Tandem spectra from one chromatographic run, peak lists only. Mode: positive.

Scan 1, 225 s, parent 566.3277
Top (50-100%):
566.3210
High (15-50%):
110.0699 138.0644 439.2758 449.2548
Mid (4-15%):
164.1133 166.0583 197.0942 209.1485 330.1399 366.2151 407.2173 538.3300
Low (0-4%):
225.1011

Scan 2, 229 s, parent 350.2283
Top (50-100%):
350.2266
High (15-50%):
72.0836 162.1122 229.0772 305.1107
Mid (4-15%):
80.0549 88.0767
Low (0-4%):
43.0242 58.0681 115.0046

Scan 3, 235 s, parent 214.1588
Top (50-100%):
184.1115 214.1570
High (15-50%):
84.9588 115.0534 144.0791 144.0859 156.0799 158.0945 170.0945 171.1024 171.1124 198.1308 199.1319
Mid (4-15%):
67.0526 107.0778 128.0639 157.0846 169.0842 186.1190
Low (0-4%):
168.0746 172.1051 182.0964 183.1042

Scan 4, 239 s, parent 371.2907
Top (50-100%):
73.0474 266.9982 355.0717
High (15-50%):
250.9673 281.0533 308.2169
Mid (4-15%):
131.0830 133.0154 248.9902 265.0209 273.1860 285.0049 290.2119 291.1975
Low (0-4%):
45.0173 46.0696 91.0549 93.0689 101.0603 107.0860 109.0653 111.0424 121.0626 121.1004 129.0641 133.0971 147.0769 161.0549 165.0878 171.1130 219.0801 249.1411 255.1180 255.1710 268.0086 293.1061

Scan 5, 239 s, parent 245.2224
Top (50-100%):
46.0692 72.9382 113.9640
High (15-50%):
84.9631 92.0589 95.0848 96.9587 116.9625 128.9506
Mid (4-15%):
55.9333 55.9396 71.9313 102.9459 105.0734 115.0399 155.0084 185.9459

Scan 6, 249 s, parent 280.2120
Top (50-100%):
149.0233 150.0259
High (15-50%):
46.0676 121.0274
Mid (4-15%):
57.0727 84.9643 93.0374 122.0329
Low (0-4%):
73.0312 89.0605 101.0628 117.9334

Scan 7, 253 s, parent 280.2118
Top (50-100%):
149.0234 150.0265
High (15-50%):
46.0679
Mid (4-15%):
57.0715 65.0394 66.0434 93.0364 94.0393 101.0528 121.0272 122.0313 201.0449
Low (0-4%):
45.0369 73.0303 89.0609

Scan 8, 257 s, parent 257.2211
Top (50-100%):
46.0684
High (15-50%):
56.9669 67.0551 81.0693 93.0735 99.0813 119.0876 149.1377
Mid (4-15%):
45.0368 57.0741

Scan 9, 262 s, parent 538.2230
Top (50-100%):
281.0539 283.0482
High (15-50%):
147.0671 149.0640 209.0799 223.0604 251.0899 282.0503 326.9694 326.9970 328.9660 343.0177 505.0977 521.1262
Mid (4-15%):
73.0491 148.0641 161.0571 161.0998 177.0535 181.0835 191.0664 205.1240 207.0347 221.0781 225.0641 265.0156 279.1035 281.0676 297.0695 309.1628 411.1788 417.0308 503.2777 505.1188
Low (0-4%):
121.0632

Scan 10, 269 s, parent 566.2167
Top (50-100%):
534.1779
High (15-50%):
194.0692 212.0833 321.1164 321.1949 369.2408 439.1621 445.1720 467.2721 520.1283 531.3075
Mid (4-15%):
46.0718 101.0615 108.0434 111.0435 137.0616 149.0958 155.0744 184.0699 239.1028 263.1383 265.1182 353.0694 386.1225 491.2669 495.2603 495.2791 548.2563
Low (0-4%):
121.0640 167.0693

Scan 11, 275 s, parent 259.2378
Top (50-100%):
46.0681
High (15-50%):
67.0558 79.0583 81.0683 95.0865 131.0341 161.1294 174.0471 179.1392 214.1753
Mid (4-15%):
83.0870 84.9556 111.0405 181.0860 197.1518 198.9412 214.1887
Low (0-4%):
55.0568

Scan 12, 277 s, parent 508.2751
Top (50-100%):
508.2732
High (15-50%):
135.1162 155.0690 177.0517 209.0800 353.1382 473.2800
Mid (4-15%):
46.0672 172.1311 187.0810

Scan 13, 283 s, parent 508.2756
Top (50-100%):
455.2580 508.2693
High (15-50%):
46.0679 69.0337 185.0702 455.3045
Mid (4-15%):
95.0528 130.0690 131.0891 155.0703 159.0936 173.0803 241.1086 241.1601 291.1597 345.1534 377.1841 463.2214 473.2845 491.2744
Low (0-4%):
123.0794 199.1080 273.1292

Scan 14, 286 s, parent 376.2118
Top (50-100%):
318.0768 359.0788
High (15-50%):
46.0709 275.0533 343.0803 346.0667 361.0957
Mid (4-15%):
81.0708 103.0567 133.0635 189.0914 239.1624 272.0619 290.0716 295.2473

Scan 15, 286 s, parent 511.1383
Top (50-100%):
256.0702
Mid (4-15%):
72.0819 95.0877 369.0989
Low (0-4%):
120.0796 255.0714

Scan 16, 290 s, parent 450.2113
Top (50-100%):
281.0854
Mid (4-15%):
109.0247 169.1201 189.0612 221.0580 253.0836 313.0915 415.2456
Low (0-4%):
103.0511 125.0561 147.0400 331.1145

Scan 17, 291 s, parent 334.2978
Top (50-100%):
334.2991
High (15-50%):
228.2354 272.2602
Mid (4-15%):
132.1040 228.2444

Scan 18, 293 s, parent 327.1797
Top (50-100%):
98.9847
High (15-50%):
81.0716 275.1929
Mid (4-15%):
69.0709 71.0892 79.0520 95.0875 233.0316
Low (0-4%):
119.0843

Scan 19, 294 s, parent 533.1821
Top (50-100%):
307.0915 339.1241
High (15-50%):
161.0607 247.0830 289.0902 321.1100
Mid (4-15%):
201.0708 219.0800 236.0687 249.1476 250.1050 257.0574 265.0857 276.0840 277.0847 279.1010 291.0987 515.3040 533.1743
Low (0-4%):
133.0981 137.0547 251.1101 265.1880 274.0753 306.0821 434.2296

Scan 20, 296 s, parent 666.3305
Top (50-100%):
666.3345
Mid (4-15%):
155.0678 241.0975 327.0725 631.3461
Low (0-4%):
46.0654

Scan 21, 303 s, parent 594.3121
Top (50-100%):
594.3176
Mid (4-15%):
46.0678 69.0337 207.1017 241.1038 259.1173 275.0897 281.0651 345.1596 457.1928 549.2466
Low (0-4%):
73.0501 155.0696

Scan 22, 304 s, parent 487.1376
Top (50-100%):
397.1398 441.1285
High (15-50%):
191.0718 349.1203 441.1562 469.1831
Mid (4-15%):
137.0638 212.1590 215.1112 261.0992 295.2461 336.1191 339.1138 339.1226 353.1026 385.1248 397.1690
Low (0-4%):
95.0477 137.0567 197.1316 219.0997 293.0816 349.1465

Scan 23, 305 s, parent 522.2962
Top (50-100%):
522.3021
High (15-50%):
157.1000 427.2191 487.1395 487.3484
Mid (4-15%):
93.0729 105.0704 147.0682 171.1133 185.1357 219.1688 469.3225 487.2835
Low (0-4%):
137.0589

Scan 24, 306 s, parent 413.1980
Top (50-100%):
332.2045
High (15-50%):
95.0540 102.1269 123.0103 163.0415 265.0833 367.1365
Mid (4-15%):
100.1150 293.1398

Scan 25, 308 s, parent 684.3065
Top (50-100%):
221.0853 323.0942 353.1352 355.0759 355.1157 429.0871 455.2097
High (15-50%):
137.0601 207.0334 295.1068 341.0123 353.1512 385.1139 595.3724
Mid (4-15%):
99.0448 137.0704 151.1106 177.0533 324.9760 341.0391 353.1659

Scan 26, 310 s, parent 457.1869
Top (50-100%):
277.0883 309.1105 337.1117 355.1127
High (15-50%):
137.0568 151.0381 161.0621 213.0520 231.0617 287.0787 294.1032 295.0948 323.0896 337.0972 439.2443 439.2906
Mid (4-15%):
81.0695 85.0659 107.0816 121.0997 147.1141 175.0826 206.0718 212.1624 213.0624 236.1253 294.0814 305.0834 411.2890
Low (0-4%):
95.0845

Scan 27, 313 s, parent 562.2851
Top (50-100%):
173.0793 545.2514
High (15-50%):
155.0685 345.1492 545.2794
Mid (4-15%):
111.0443 217.1150 327.2039 338.2421 473.2011
Low (0-4%):
67.0561 129.0576

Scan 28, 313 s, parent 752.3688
Top (50-100%):
752.3718
Mid (4-15%):
69.0339 155.0720 204.1277 259.1186

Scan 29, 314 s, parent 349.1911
Top (50-100%):
131.0495
High (15-50%):
103.0551 349.1868
Mid (4-15%):
81.0359 81.0715 105.0675 107.0485 133.0654 155.1112 156.1116 202.1278 219.1441 245.1331
Low (0-4%):
67.0587 77.0418 95.0864 149.0223 201.1464

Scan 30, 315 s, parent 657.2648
Top (50-100%):
657.2654
High (15-50%):
381.1627
Mid (4-15%):
195.0619 299.1154 334.2265 385.1458 467.1953
Low (0-4%):
621.2985

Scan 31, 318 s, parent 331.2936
Top (50-100%):
95.0892 107.0495 119.0847 133.1003 296.2654 301.1606
High (15-50%):
56.9668 67.0584 81.0691 85.0281 93.0715 98.9838 115.0537 169.0907 279.2391
Mid (4-15%):
57.0713 79.0551 105.0682 162.1402 181.0896

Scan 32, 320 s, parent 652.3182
Top (50-100%):
155.0714 345.1496 463.2190 652.3095
High (15-50%):
69.0355 241.1120 259.1209 327.1396 377.1822
Mid (4-15%):
87.0424 173.0849 179.1031 241.0970 291.1337 291.1517 431.1781 431.2058 445.1922 531.2531 549.2596 635.2924
Low (0-4%):
87.0479

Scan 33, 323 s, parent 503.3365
Top (50-100%):
485.3201 503.3323
High (15-50%):
271.2069 457.3373
Mid (4-15%):
79.0544 161.1352 171.1149 245.1471

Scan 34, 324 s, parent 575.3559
Top (50-100%):
189.0913 558.3182
High (15-50%):
121.0706 553.8285 566.8292 575.3505
Mid (4-15%):
173.0874 517.3203 557.2791

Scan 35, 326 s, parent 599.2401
Top (50-100%):
286.0988 346.1219 406.1535
High (15-50%):
105.0704 166.0386 226.0675 377.0948 406.6540 425.1369
Mid (4-15%):
122.0098 144.0229 153.0376 185.0120 195.1212 204.0586 213.0727 245.0414 273.0262 305.0633 305.0760 407.1072 409.1617
Low (0-4%):
147.0833 170.9998 257.0258 257.0410 286.1208 346.1555 376.2442 388.1853 393.0833 406.1944 406.6783 425.1021 485.1369 497.1458

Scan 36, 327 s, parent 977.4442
Top (50-100%):
278.1071 489.2290 591.2509
High (15-50%):
105.0703 338.1310 338.1470 387.1754 398.1683 409.1797 591.2156 591.7446
Mid (4-15%):
69.0380 158.0488 218.0759 398.6640 591.1694

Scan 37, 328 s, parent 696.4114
Top (50-100%):
292.2257 310.2329
High (15-50%):
275.1972 410.1766
Mid (4-15%):
137.0981 141.0918 257.1867 293.2050 293.2175 388.1696 409.1440 409.1642
Low (0-4%):
105.0705 125.0957 145.1018 175.1110 191.1406 239.1717 292.2607 410.1432

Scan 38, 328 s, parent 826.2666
Top (50-100%):
409.1665
High (15-50%):
826.2656
Mid (4-15%):
197.9708 234.0071 247.0094 260.0020 440.0940 440.1145 442.1021 442.1318 458.1002 500.1219 706.2057
Low (0-4%):
105.0695 320.0354 387.1698 387.1857 406.0629 410.0917 424.0989 425.1321 440.1673 440.2153 440.2627 440.2758 440.3160 441.1236 526.1423 562.1815

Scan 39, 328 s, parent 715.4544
Top (50-100%):
294.2441
High (15-50%):
105.0708 277.2144 312.2520 387.1769 404.2060
Mid (4-15%):
121.0638 129.0574 147.0615 170.1170 196.1749 241.1925 259.2056 267.1246 276.2331 293.2163 295.2269 387.1925 404.2298 698.3766
Low (0-4%):
151.1160 156.0997 161.1283 165.1286 173.1333 231.2124 294.2198 310.2347 311.2351 312.2286 329.2553 369.1770

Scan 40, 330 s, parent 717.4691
Top (50-100%):
387.1823
High (15-50%):
105.0708 267.1252 296.2589 388.1824 404.2040
Mid (4-15%):
121.0653 129.0519 278.2489 279.2326 405.2136 409.1677
Low (0-4%):
106.0730 133.1028 147.0644 261.2255 268.1243 281.1036 295.2452 314.2570 331.2127 331.2756 332.2121 369.1730

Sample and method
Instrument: TripleTOF 5600
Study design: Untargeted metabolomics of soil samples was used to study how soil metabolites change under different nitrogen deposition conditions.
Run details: run type: pooled QC; method: positive mode, TripleTOF 5600
Project: Nitrogen deposition soil samples
